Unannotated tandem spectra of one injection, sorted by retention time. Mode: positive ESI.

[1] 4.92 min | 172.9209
> mz:154.0782 ab:9
> mz:156.0213 ab:6
> mz:157.1206 ab:11
> mz:157.9984 ab:100
> mz:158.0075 ab:45
> mz:158.0512 ab:6
> mz:158.9590 ab:9
> mz:158.9664 ab:6
> mz:159.0773 ab:7
> mz:159.1069 ab:17

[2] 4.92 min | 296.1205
> mz:157.0959 ab:4
> mz:158.9832 ab:4
> mz:209.0945 ab:4
> mz:213.0455 ab:4
> mz:217.8658 ab:7
> mz:232.9621 ab:10
> mz:237.0912 ab:100
> mz:238.0947 ab:8
> mz:256.2566 ab:6
> mz:256.2676 ab:10

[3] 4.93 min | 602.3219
> mz:177.1113 ab:6
> mz:211.0389 ab:9
> mz:215.1281 ab:100
> mz:216.1271 ab:9
> mz:259.1548 ab:13
> mz:303.1818 ab:30
> mz:347.2087 ab:9
> mz:391.2479 ab:7
> mz:397.1120 ab:6
> mz:538.9629 ab:7

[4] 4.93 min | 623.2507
> mz:362.4349 ab:31
> mz:393.0744 ab:100
> mz:414.3668 ab:29
> mz:444.8866 ab:32
> mz:518.9402 ab:32
> mz:523.4216 ab:32
> mz:528.7691 ab:31
> mz:532.7920 ab:33
> mz:598.3157 ab:38
> mz:621.3339 ab:32

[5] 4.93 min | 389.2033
> mz:150.0291 ab:58
> mz:167.0368 ab:84
> mz:217.1188 ab:57
> mz:245.1029 ab:51
> mz:264.0641 ab:75
> mz:266.9349 ab:55
> mz:285.2622 ab:78
> mz:306.1314 ab:100
> mz:350.0807 ab:68
> mz:371.2074 ab:79

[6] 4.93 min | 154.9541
> mz:153.0066 ab:100

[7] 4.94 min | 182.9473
> mz:155.0825 ab:71
> mz:157.0948 ab:58
> mz:159.0638 ab:49
> mz:167.1457 ab:45
> mz:171.0732 ab:51
> mz:180.1263 ab:49
> mz:180.7945 ab:100

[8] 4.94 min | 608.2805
> mz:171.1290 ab:82
> mz:195.0961 ab:51
> mz:215.1261 ab:66
> mz:219.1305 ab:66
> mz:259.1599 ab:68
> mz:463.8237 ab:50
> mz:489.3004 ab:48
> mz:510.9969 ab:97
> mz:560.4501 ab:74
> mz:592.2240 ab:100

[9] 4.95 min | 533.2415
> mz:168.0389 ab:49
> mz:185.1130 ab:71
> mz:249.1907 ab:58
> mz:277.8916 ab:51
> mz:346.9232 ab:58
> mz:370.9512 ab:62
> mz:395.7664 ab:51
> mz:428.9991 ab:64
> mz:468.9059 ab:100
> mz:515.2567 ab:65

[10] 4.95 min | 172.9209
> mz:153.0603 ab:15
> mz:155.0675 ab:13
> mz:157.0932 ab:11
> mz:157.9996 ab:71
> mz:158.0070 ab:100
> mz:158.9683 ab:17
> mz:159.0047 ab:15
> mz:159.1035 ab:15
> mz:171.0400 ab:9

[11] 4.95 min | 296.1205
> mz:209.1036 ab:11
> mz:213.0224 ab:13
> mz:214.9195 ab:36
> mz:217.8598 ab:35
> mz:237.0515 ab:24
> mz:237.0872 ab:100
> mz:237.0997 ab:34
> mz:238.0930 ab:31
> mz:255.0993 ab:12
> mz:256.2665 ab:34

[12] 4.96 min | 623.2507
> mz:185.1148 ab:80
> mz:211.0722 ab:62
> mz:250.1062 ab:62
> mz:277.0843 ab:56
> mz:288.0894 ab:54
> mz:341.2050 ab:48
> mz:368.1156 ab:100
> mz:382.1375 ab:80
> mz:515.2466 ab:54
> mz:522.6646 ab:78

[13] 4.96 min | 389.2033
> mz:243.0690 ab:17
> mz:263.9586 ab:20
> mz:280.9576 ab:31
> mz:285.2689 ab:18
> mz:288.7898 ab:22
> mz:306.8532 ab:17
> mz:343.1775 ab:24
> mz:371.2079 ab:100
> mz:381.7485 ab:21
> mz:381.8037 ab:28

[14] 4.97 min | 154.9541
> mz:153.9921 ab:14
> mz:154.1209 ab:11
> mz:154.1327 ab:11
> mz:154.1534 ab:14
> mz:154.1605 ab:12
> mz:154.9816 ab:27
> mz:154.9897 ab:100
> mz:155.0659 ab:20
> mz:155.0839 ab:22
> mz:155.1010 ab:18

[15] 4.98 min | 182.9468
> mz:166.0952 ab:88
> mz:167.0740 ab:100

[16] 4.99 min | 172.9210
> mz:154.0989 ab:4
> mz:158.0017 ab:100
> mz:158.0963 ab:3
> mz:158.9612 ab:3
> mz:161.0497 ab:7
> mz:171.0384 ab:4

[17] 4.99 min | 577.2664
> mz:185.1197 ab:100
> mz:215.9149 ab:51
> mz:283.0250 ab:46
> mz:292.3604 ab:42
> mz:297.1405 ab:47
> mz:298.8950 ab:73
> mz:366.9569 ab:55
> mz:449.5351 ab:74
> mz:503.2380 ab:45
> mz:535.1258 ab:56

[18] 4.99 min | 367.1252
> mz:181.0779 ab:19
> mz:181.0864 ab:26
> mz:209.0798 ab:46
> mz:215.1255 ab:19
> mz:215.1347 ab:20
> mz:237.1026 ab:35
> mz:237.1132 ab:100
> mz:258.1467 ab:36
> mz:268.2660 ab:21
> mz:296.3054 ab:14

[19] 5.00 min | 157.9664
> mz:156.0878 ab:100

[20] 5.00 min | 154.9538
> mz:153.9605 ab:5
> mz:154.0746 ab:5
> mz:154.1165 ab:9
> mz:154.1517 ab:4
> mz:154.9902 ab:100
> mz:155.0216 ab:5
> mz:155.0614 ab:5
> mz:155.0856 ab:5
> mz:155.1085 ab:20
> mz:155.1525 ab:22

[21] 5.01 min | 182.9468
> mz:151.0732 ab:37
> mz:151.0780 ab:100
> mz:154.0025 ab:55
> mz:166.0587 ab:36
> mz:168.0913 ab:38
> mz:169.0991 ab:47

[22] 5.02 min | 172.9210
> mz:153.0405 ab:5
> mz:156.1781 ab:6
> mz:158.0009 ab:100
> mz:158.0114 ab:23
> mz:159.0084 ab:5
> mz:163.9621 ab:9

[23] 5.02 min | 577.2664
> mz:319.8779 ab:65
> mz:338.9027 ab:100
> mz:361.8314 ab:70
> mz:362.1586 ab:91
> mz:365.7342 ab:63
> mz:440.1199 ab:70
> mz:455.2806 ab:70
> mz:513.1246 ab:79
> mz:547.3189 ab:70
> mz:562.3538 ab:72

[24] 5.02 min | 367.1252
> mz:181.0856 ab:39
> mz:187.0977 ab:38
> mz:199.1320 ab:17
> mz:209.0853 ab:44
> mz:237.1035 ab:29
> mz:237.1129 ab:100
> mz:268.2634 ab:17
> mz:282.8681 ab:18
> mz:284.9010 ab:16
> mz:285.1043 ab:25

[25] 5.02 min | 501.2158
> mz:166.0507 ab:61
> mz:197.1131 ab:69
> mz:315.0787 ab:66
> mz:379.1584 ab:69
> mz:380.9814 ab:87
> mz:381.1270 ab:59
> mz:385.7981 ab:68
> mz:404.9870 ab:56
> mz:418.0148 ab:63
> mz:420.9493 ab:100

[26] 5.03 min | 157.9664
> mz:154.9823 ab:86
> mz:154.9917 ab:100

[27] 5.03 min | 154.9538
> mz:153.9629 ab:6
> mz:154.0017 ab:6
> mz:154.0276 ab:29
> mz:154.0750 ab:23
> mz:154.1629 ab:16
> mz:154.9916 ab:100
> mz:155.0704 ab:23
> mz:155.0883 ab:23
> mz:155.1059 ab:25
> mz:155.1199 ab:5

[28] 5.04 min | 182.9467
> mz:153.0151 ab:76
> mz:154.0565 ab:61
> mz:162.0689 ab:100
> mz:165.9820 ab:72
> mz:173.0144 ab:78

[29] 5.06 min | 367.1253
> mz:181.0844 ab:51
> mz:199.1291 ab:34
> mz:209.0756 ab:66
> mz:237.1134 ab:100
> mz:268.2599 ab:26
> mz:285.1025 ab:47
> mz:286.8378 ab:20
> mz:293.1732 ab:22
> mz:327.1199 ab:29
> mz:329.1960 ab:27

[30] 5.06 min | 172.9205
> mz:154.0921 ab:6
> mz:155.0946 ab:4
> mz:157.1031 ab:5
> mz:158.0019 ab:100

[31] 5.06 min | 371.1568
> mz:255.1959 ab:100
> mz:255.2369 ab:14
> mz:257.0511 ab:5
> mz:268.2627 ab:14
> mz:269.2766 ab:8
> mz:273.1818 ab:5
> mz:283.0714 ab:5
> mz:311.1226 ab:5
> mz:331.0889 ab:5
> mz:357.1780 ab:5

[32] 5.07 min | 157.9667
> mz:157.0674 ab:1
> mz:157.0787 ab:2
> mz:157.0942 ab:2
> mz:157.1022 ab:2
> mz:157.1183 ab:1
> mz:158.0022 ab:54
> mz:158.0385 ab:1
> mz:158.0688 ab:1
> mz:158.0965 ab:100
> mz:158.1530 ab:10

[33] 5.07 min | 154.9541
> mz:154.1233 ab:8
> mz:154.9683 ab:11
> mz:154.9906 ab:100
> mz:155.0637 ab:12
> mz:155.0745 ab:9
> mz:155.0860 ab:27
> mz:155.1059 ab:17
> mz:155.1114 ab:6
> mz:155.1316 ab:13
> mz:155.1403 ab:7

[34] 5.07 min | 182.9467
> mz:162.0880 ab:61
> mz:165.0581 ab:86
> mz:165.9845 ab:84
> mz:166.1722 ab:100
> mz:168.0173 ab:33
> mz:175.9106 ab:37
> mz:178.1249 ab:33

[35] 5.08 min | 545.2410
> mz:169.1243 ab:93
> mz:279.2849 ab:47
> mz:341.1288 ab:40
> mz:368.1698 ab:41
> mz:384.1672 ab:47
> mz:423.0870 ab:41
> mz:433.7637 ab:100
> mz:472.2845 ab:54
> mz:511.2689 ab:81
> mz:528.1024 ab:43

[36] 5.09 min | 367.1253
> mz:237.0838 ab:92
> mz:237.1100 ab:62
> mz:247.2566 ab:50
> mz:268.2632 ab:100
> mz:284.8593 ab:48
> mz:285.1007 ab:79
> mz:286.1023 ab:40
> mz:286.9229 ab:52
> mz:288.8131 ab:41
> mz:350.2332 ab:40

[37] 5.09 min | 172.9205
> mz:152.0349 ab:10
> mz:154.9440 ab:10
> mz:158.0002 ab:94
> mz:158.0084 ab:100
> mz:158.0999 ab:9
> mz:158.9594 ab:9
> mz:159.0081 ab:12
> mz:159.1152 ab:10
> mz:169.8546 ab:17

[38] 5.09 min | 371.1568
> mz:199.1333 ab:20
> mz:241.1783 ab:10
> mz:255.1966 ab:100
> mz:255.2359 ab:12
> mz:268.2554 ab:31
> mz:268.2664 ab:38
> mz:270.2064 ab:10
> mz:329.1904 ab:7
> mz:333.2310 ab:7
> mz:352.8613 ab:7

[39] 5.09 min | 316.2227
> mz:198.1948 ab:16
> mz:199.1353 ab:23
> mz:212.2001 ab:100
> mz:212.2099 ab:55
> mz:213.2024 ab:30
> mz:234.8835 ab:16
> mz:259.1089 ab:32
> mz:260.8908 ab:16
> mz:279.0916 ab:18
> mz:279.1004 ab:16

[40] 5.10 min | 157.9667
> mz:157.0557 ab:2
> mz:157.0778 ab:2
> mz:157.0864 ab:2
> mz:157.0959 ab:3
> mz:157.1079 ab:4
> mz:157.1209 ab:2
> mz:158.0021 ab:51
> mz:158.0966 ab:100
> mz:158.1466 ab:4
> mz:158.1538 ab:17

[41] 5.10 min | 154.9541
> mz:153.9959 ab:11
> mz:154.0487 ab:7
> mz:154.0672 ab:5
> mz:154.0848 ab:5
> mz:154.9905 ab:100
> mz:155.0620 ab:11
> mz:155.1059 ab:11
> mz:155.1122 ab:14
> mz:155.1265 ab:13
> mz:155.1542 ab:5

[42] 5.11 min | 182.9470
> mz:164.1652 ab:62
> mz:169.0121 ab:62
> mz:170.1458 ab:100

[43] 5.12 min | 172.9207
> mz:152.0608 ab:3
> mz:156.0337 ab:4
> mz:156.0712 ab:4
> mz:158.0031 ab:100
> mz:158.1076 ab:4
> mz:159.1160 ab:3
> mz:160.1064 ab:9
> mz:169.0179 ab:4

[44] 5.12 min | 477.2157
> mz:459.2586 ab:100
> mz:459.2994 ab:3
> mz:460.2540 ab:7
> mz:460.2729 ab:15

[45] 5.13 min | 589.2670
> mz:239.9268 ab:59
> mz:304.1283 ab:48
> mz:306.7844 ab:52
> mz:313.0751 ab:100
> mz:361.6942 ab:48
> mz:386.9824 ab:67
> mz:405.0313 ab:67
> mz:444.3798 ab:56
> mz:451.6742 ab:49
> mz:468.9761 ab:67

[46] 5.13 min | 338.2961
> mz:163.1482 ab:9
> mz:254.2419 ab:7
> mz:278.9066 ab:7
> mz:301.0760 ab:100
> mz:303.3032 ab:24
> mz:303.3180 ab:8
> mz:304.3113 ab:13
> mz:321.3035 ab:9
> mz:321.3163 ab:36
> mz:322.3216 ab:15

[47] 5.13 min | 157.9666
> mz:156.9909 ab:2
> mz:157.0879 ab:4
> mz:157.1023 ab:3
> mz:157.1248 ab:1
> mz:157.1358 ab:2
> mz:158.0029 ab:45
> mz:158.0676 ab:1
> mz:158.0962 ab:100
> mz:158.1192 ab:2
> mz:158.1519 ab:12

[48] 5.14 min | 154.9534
> mz:154.0023 ab:17
> mz:154.1301 ab:10
> mz:154.1577 ab:24
> mz:154.9836 ab:70
> mz:154.9926 ab:100
> mz:155.0600 ab:10
> mz:155.0851 ab:8
> mz:155.1019 ab:25
> mz:155.1093 ab:58
> mz:155.1527 ab:24

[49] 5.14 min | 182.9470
> mz:154.0049 ab:52
> mz:154.1047 ab:100
> mz:165.0580 ab:39
> mz:165.9841 ab:46

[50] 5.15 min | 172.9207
> mz:153.0510 ab:4
> mz:153.0650 ab:4
> mz:156.0230 ab:4
> mz:156.1372 ab:3
> mz:158.0031 ab:100
> mz:158.9599 ab:7
> mz:162.7964 ab:5

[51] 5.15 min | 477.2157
> mz:199.1319 ab:13
> mz:459.2554 ab:100
> mz:460.2645 ab:29
> mz:461.2625 ab:4

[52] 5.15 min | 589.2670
> mz:193.1949 ab:52
> mz:264.8439 ab:54
> mz:345.1087 ab:50
> mz:374.3533 ab:58
> mz:428.9776 ab:60
> mz:470.3162 ab:100
> mz:480.5874 ab:50
> mz:481.9711 ab:77
> mz:487.8488 ab:56
> mz:491.2311 ab:52

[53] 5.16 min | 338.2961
> mz:205.1974 ab:9
> mz:217.0318 ab:6
> mz:219.2131 ab:6
> mz:257.0482 ab:17
> mz:301.0756 ab:100
> mz:301.1408 ab:10
> mz:303.2965 ab:11
> mz:303.3109 ab:17
> mz:321.3144 ab:25
> mz:322.3172 ab:9

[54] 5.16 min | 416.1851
> mz:199.1338 ab:100
> mz:200.1400 ab:20
> mz:239.0642 ab:14
> mz:260.2567 ab:8
> mz:262.1272 ab:8
> mz:326.6572 ab:9
> mz:356.3267 ab:7
> mz:371.1792 ab:7
> mz:377.3255 ab:12
> mz:380.2813 ab:8

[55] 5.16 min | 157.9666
> mz:156.9982 ab:3
> mz:157.0333 ab:3
> mz:157.0829 ab:5
> mz:157.0960 ab:2
> mz:157.1055 ab:10
> mz:157.1432 ab:3
> mz:158.0019 ab:66
> mz:158.0962 ab:100
> mz:158.1229 ab:2
> mz:158.1533 ab:24

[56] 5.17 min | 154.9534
> mz:153.0640 ab:100

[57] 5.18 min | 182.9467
> mz:151.0775 ab:31
> mz:153.0938 ab:19
> mz:163.0349 ab:100
> mz:165.0556 ab:54

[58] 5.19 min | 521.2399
> mz:199.1314 ab:6
> mz:503.2844 ab:100
> mz:504.2868 ab:14
> mz:521.2419 ab:3

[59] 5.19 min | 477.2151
> mz:199.1316 ab:24
> mz:391.1022 ab:4
> mz:459.2294 ab:11
> mz:459.2600 ab:100
> mz:460.2537 ab:8
> mz:460.2733 ab:5
> mz:461.2683 ab:4
> mz:477.2178 ab:9

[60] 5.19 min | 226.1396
> mz:163.1468 ab:8
> mz:180.1743 ab:34
> mz:181.1591 ab:5
> mz:186.9569 ab:5
> mz:198.1835 ab:5
> mz:208.1695 ab:100
> mz:209.1726 ab:11

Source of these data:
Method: UPLC-QTOF DDA MS/MS, 1 uL injection
Run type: blank
Dataset: Zostera 171106 CDWpeak 150-1200mz
Repository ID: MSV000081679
